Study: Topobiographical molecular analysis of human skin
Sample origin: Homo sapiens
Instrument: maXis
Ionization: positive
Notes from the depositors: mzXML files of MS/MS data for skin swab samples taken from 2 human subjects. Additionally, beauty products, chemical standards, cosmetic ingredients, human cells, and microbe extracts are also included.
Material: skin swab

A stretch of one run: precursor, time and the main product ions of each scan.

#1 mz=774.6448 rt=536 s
strong (>30%): 115.1109 117.0921 173.1510 174.1579 231.1960 233.1756 298.7418 772.0816 772.5755 773.0823
medium (5-30%): 175.1286 243.1793 272.1938 299.2389 301.2186 327.7613 356.7803 385.8169 388.2838 465.3311 611.4206 611.9247

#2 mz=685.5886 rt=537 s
strong (>30%): 611.4211 611.9281 677.5042
medium (5-30%): 117.0937 175.1316 215.1796 233.1743 260.1802 300.2823 367.1393 427.3847 447.8630 541.3005 610.4013 612.4307 653.9229 676.9989 682.4014 682.8335 682.8937 683.1720 683.8876

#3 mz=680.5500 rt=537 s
strong (>30%): 337.1040 365.1350 366.1393 383.1411 439.2065 495.2650 663.4506 664.4601
medium (5-30%): 157.1208 215.1647 307.1130 327.0768 338.1062 367.1414 384.1439 440.2041 551.3347 608.3895 611.4228 611.9238 613.4308 665.4590

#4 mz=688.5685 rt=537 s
strong (>30%): 611.4210 611.9262 685.4387 685.5151 686.0093 686.4391 686.5147
medium (5-30%): 99.0848 117.0893 157.1210 331.2465 581.4382 608.9438 612.4219 628.3922 628.8857 654.4232 676.9922 677.4932 678.0142 679.4824 687.0206

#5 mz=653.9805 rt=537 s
strong (>30%): 337.1035 338.1069 611.4219
medium (5-30%): 339.1129 611.9233 612.4283 627.4174 651.4542
weak (<5%): 137.1355 151.1209 200.1066 245.9958 249.0467 258.0999 337.2663 368.1838 390.8119 411.3575 425.7340 572.8551 588.0873 612.9484

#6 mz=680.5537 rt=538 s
strong (>30%): 337.1045 365.1342 366.1390 383.1409 439.2048 663.4536 664.4561
medium (5-30%): 184.0718 251.0519 327.0764 328.0786 338.1060 363.1632 367.1435 440.2070 495.2654 496.2660 607.3889 608.3971 611.4189 612.4290 665.4593

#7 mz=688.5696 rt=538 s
strong (>30%): 685.4348 685.5153 686.0184 686.4394 686.5150
medium (5-30%): 157.1210 215.1591 320.2422 331.2545 337.1006 371.2366 429.2783 447.3436 487.3229 608.9487 611.4214 611.9168 612.4195 664.8815 678.5027 684.6196 687.0150

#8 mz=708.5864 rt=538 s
strong (>30%): 365.1360 383.1393 439.2042 663.4540
medium (5-30%): 251.0500 307.1108 327.0776 337.0950 366.1352 367.1340 384.1407 495.2644 496.2692 607.3922 608.4061 611.4225 664.4525 705.5980
weak (<5%): 328.2723 364.1741 690.6882 706.9493

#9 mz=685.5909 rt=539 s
strong (>30%): 99.0800 117.0907 157.1219 300.2903 497.2842 553.3270 609.3926 611.4240 611.9329 612.4212 628.3931 664.4571 665.4611 677.0034 677.5060 681.5061 682.5673 682.7990 683.1803 683.5243
medium (5-30%): 261.7071 621.4251

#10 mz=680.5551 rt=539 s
strong (>30%): 337.1029 365.1353 383.1423 439.2036 663.4538 664.4553
medium (5-30%): 157.1211 251.0465 283.2601 327.0773 328.0818 338.1114 366.1407 367.1429 384.1441 440.2076 441.2136 495.2628 607.3963 611.9208 665.4639
weak (<5%): 496.2682

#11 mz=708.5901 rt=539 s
strong (>30%): 365.1360 439.2025 663.4559 664.4581
medium (5-30%): 251.0492 327.0782 328.0840 366.1401 367.1430 383.1398 384.1409 440.2071 495.2657 496.2678 608.3887 665.4555
weak (<5%): 184.0745 295.1992 364.1802 607.3864 690.3073 706.4853

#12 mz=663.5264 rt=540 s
strong (>30%): 327.0794 328.0855 383.1398 439.2041 607.3912 608.3923
medium (5-30%): 193.1430 195.1487 222.1413 231.1975 251.0468 291.2173 327.7756 337.1120 365.1418 384.1447 385.1458 388.2854 440.2073 495.2771 612.4161 663.5200
